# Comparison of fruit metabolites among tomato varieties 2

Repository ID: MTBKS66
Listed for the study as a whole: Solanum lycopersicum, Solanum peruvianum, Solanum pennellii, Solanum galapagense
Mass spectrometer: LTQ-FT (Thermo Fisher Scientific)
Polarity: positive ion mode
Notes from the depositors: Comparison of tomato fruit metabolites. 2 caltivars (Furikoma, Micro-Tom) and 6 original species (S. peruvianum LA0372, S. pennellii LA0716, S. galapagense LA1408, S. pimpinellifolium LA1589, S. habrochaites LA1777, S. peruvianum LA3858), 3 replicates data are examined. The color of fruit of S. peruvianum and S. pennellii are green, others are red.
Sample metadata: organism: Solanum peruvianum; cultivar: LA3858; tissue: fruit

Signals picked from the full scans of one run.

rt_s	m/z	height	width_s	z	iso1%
532	252.217	1.2e4	14	-	-
532	540.596	3.0e3	11	-	-
533	249.206	4.7e4	18	-	-
533	266.232	2.5e4	21	-	-
533	469.353	1.6e4	50	-	-
535	308.091	6.6e4	26	-	-
535	229.143	4.3e3	16	-	-
537	1139.648	5.6e3	12	-	-
539	207.159	1.2e4	12	-	-
539	607.264	7.2e3	19	-	-
539	753.064	7.1e3	37	-	-
539	279.159	5.5e3	9	-	-
542	381.035	1.5e4	62	-	-
542	610.210	8.5e3	101	-	-
542	294.260	3.5e3	15	-	-
544	818.410	1.5e4	111	-	-
544	198.185	1.4e4	33	-	-
544	551.351	9.3e3	14	-	-
545	376.041	1.8e4	114	1	24
545	755.062	5.3e3	16	-	-
545	811.436	2.8e3	17	-	-
547	252.217	1.1e4	31	-	-
549	210.061	2.1e4	9	-	-
549	234.060	1.2e4	5	-	-
549	541.281	7.3e3	31	-	-
551	402.086	1.2e4	12	-	-
552	195.088	2.1e4	19	-	-
552	378.043	6.1e3	71	-	-
552	377.036	4.5e3	16	-	-
554	249.206	4.4e4	22	-	-
556	230.990	3.8e4	10	-	-
556	906.427	3.4e4	57	-	-
556	609.290	2.0e4	65	-	-
556	385.061	1.9e4	10	-	-
556	281.008	7.0e3	14	-	-
558	207.159	1.3e4	26	-	-
558	324.207	1.2e4	7	-	-
558	1002.942	1.1e4	67	-	-
558	380.041	5.6e3	30	-	-
559	409.019	4.6e4	12	-	-
559	193.034	3.5e4	16	-	-
559	238.092	1.2e4	9	-	-
561	404.034	3.1e4	10	-	-
561	500.048	2.4e4	16	2	34
561	308.021	1.5e4	16	-	-
561	407.043	1.1e4	21	-	-
561	1098.453	8.1e3	19	2	93
561	604.955	7.5e3	18	-	-
561	142.097	6.3e3	16	-	-
561	232.521	6.1e3	14	-	-
563	823.033	8.3e3	14	-	-
563	204.087	7.5e3	14	-	-
563	423.009	5.4e3	32	-	-
564	409.019	4.9e4	9	-	-
564	193.034	4.6e4	7	-	-
564	385.061	3.3e4	10	1	16
564	423.017	3.0e4	18	-	-
564	601.046	2.1e4	33	-	-
564	769.114	2.0e4	21	-	-
564	599.057	1.3e4	25	-	-
566	438.980	2.8e4	28	-	-
566	596.061	2.0e4	23	-	-
566	786.141	1.3e4	21	-	-
566	604.621	8.7e3	23	-	-
568	402.088	5.2e4	26	1	16
568	437.972	1.7e4	37	-	-
570	249.206	5.0e4	23	1	19
570	308.000	1.2e4	124	-	-
570	692.074	1.1e4	19	-	-
570	1002.441	1.1e4	23	-	-
570	235.064	8.5e3	16	-	-
570	215.016	6.3e3	23	-	-
570	239.212	5.2e3	19	-	-
570	235.183	3.7e3	14	-	-
572	379.038	4.9e4	80	-	-
572	404.035	2.4e4	19	-	-
572	198.185	1.6e4	26	-	-
572	410.022	6.7e3	14	-	-
572	668.630	6.1e3	14	-	-
572	596.049	4.3e3	14	-	-
573	238.092	1.4e4	18	-	-
573	381.035	1.4e4	53	-	-
573	1495.763	1.0e4	18	-	-
573	907.929	9.3e3	30	-	-
573	168.065	5.0e3	61	-	-
575	249.206	4.0e4	14	1	23
575	193.034	3.8e4	9	-	-
575	195.088	2.3e4	25	-	-
575	807.062	6.7e3	16	-	-
575	279.159	5.8e3	32	-	-
575	329.007	5.2e3	30	-	-
577	198.185	1.5e4	21	-	-
577	309.998	1.2e4	26	-	-
577	223.399	5.5e3	18	-	-
577	376.049	3.6e3	14	-	-
579	204.087	1.0e4	14	-	-
579	256.043	6.9e3	35	-	-
580	230.990	3.3e4	19	-	-
580	382.029	9.9e3	24	-	-
582	294.264	3.1e4	7	-	-
582	207.159	1.4e4	48	-	-
582	378.045	4.5e3	9	-	-
584	376.041	1.9e4	21	-	-
584	427.030	5.4e3	14	-	-
586	324.207	1.4e4	30	-	-
586	252.217	1.3e4	25	-	-
587	294.264	2.8e4	20	-	-
591	378.043	7.3e3	53	-	-
591	325.113	6.2e3	16	-	-
593	378.039	2.0e4	288	-	-
594	438.980	2.4e4	29	-	-
594	266.233	1.7e4	17	-	-
594	391.284	1.0e4	85	-	-
594	287.222	9.4e3	51	-	-
594	793.071	8.4e3	25	-	-
594	1495.765	8.2e3	20	-	-
594	380.042	5.2e3	43	-	-
596	906.929	2.8e4	59	-	-
596	437.972	1.4e4	16	-	-
596	1098.453	7.3e3	25	-	-
598	309.998	1.1e4	26	-	-
598	1101.660	7.0e3	39	-	-
598	143.118	6.8e3	9	-	-
600	193.034	4.8e4	27	-	-
600	404.034	3.3e4	15	2	26
600	308.021	1.7e4	51	-	-
600	631.007	1.5e4	28	-	-
600	541.281	5.5e3	13	-	-
604	385.061	6.2e4	13	1	15
604	238.092	1.7e4	15	-	-
604	599.057	1.6e4	17	-	-
604	692.075	1.6e4	19	-	-
604	619.056	1.0e4	36	-	-
604	823.033	8.9e3	23	-	-
604	791.083	7.5e3	21	-	-
604	604.620	7.1e3	23	-	-
604	215.016	6.8e3	27	-	-
606	402.088	6.3e4	25	1	12
606	404.035	3.5e4	14	2	25
606	577.088	2.9e4	14	-	-
606	802.310	8.2e3	30	-	-
608	769.114	4.4e4	14	1	25
608	596.061	3.1e4	17	2	42
608	500.048	3.0e4	23	2	38
608	1153.167	3.0e4	12	2	78
608	423.017	2.5e4	12	-	-
608	1249.182	2.0e4	8	2	97
608	786.141	1.6e4	21	-	-
608	437.973	1.5e4	18	-	-
608	234.058	1.5e4	21	-	-
608	253.092	7.3e3	12	-	-
608	788.089	5.4e3	8	-	-
608	596.051	5.1e3	17	-	-
610	230.990	4.0e4	16	-	-
610	238.092	1.9e4	8	-	-
610	1002.441	1.2e4	25	1	50
610	256.043	6.9e3	23	-	-
610	385.053	5.7e3	10	-	-
610	239.212	4.2e3	19	-	-
612	801.307	2.0e4	65	-	-
612	407.043	1.2e4	23	-	-
612	402.083	6.6e3	14	-	-
612	423.012	5.0e3	14	-	-
614	409.019	4.6e4	15	1	9
614	198.185	1.6e4	36	-	-
614	1098.955	8.8e3	21	-	-
614	142.097	6.3e3	21	-	-
614	402.092	3.8e3	12	-	-
615	195.088	2.2e4	11	-	-
615	266.232	1.6e4	8	-	-
615	907.430	1.3e4	25	-	-
615	407.031	5.9e3	23	-	-
615	172.170	5.1e3	14	-	-
617	346.113	1.8e4	6	-	-
619	236.184	2.8e4	17	-	-
619	382.029	9.8e3	80	-	-
621	379.038	4.8e4	55	-	-
621	346.113	3.9e4	7	-	-
621	266.232	2.1e4	11	-	-
621	381.035	1.3e4	11	-	-
621	279.159	5.1e3	29	-	-
623	195.113	4.0e4	9	-	-
623	154.086	3.3e4	11	-	-
623	324.129	2.9e4	9	-	-
623	198.185	1.1e4	25	-	-
625	477.207	5.6e4	11	1	18
625	204.087	1.1e4	83	-	-
627	341.155	2.4e4	13	-	-
627	369.186	1.0e4	13	-	-
627	541.280	8.0e3	40	-	-
627	540.603	5.5e3	23	-	-
629	359.749	8.4e3	30	-	-
629	163.060	6.2e3	29	-	-
631	294.264	2.6e4	44	-	-
633	267.236	4.0e3	8	-	-
637	332.134	1.5e4	11	-	-
637	295.267	5.7e3	44	-	-
638	249.206	3.8e4	27	-	-
638	1118.720	1.4e4	114	-	-
640	610.273	2.2e4	217	-	-
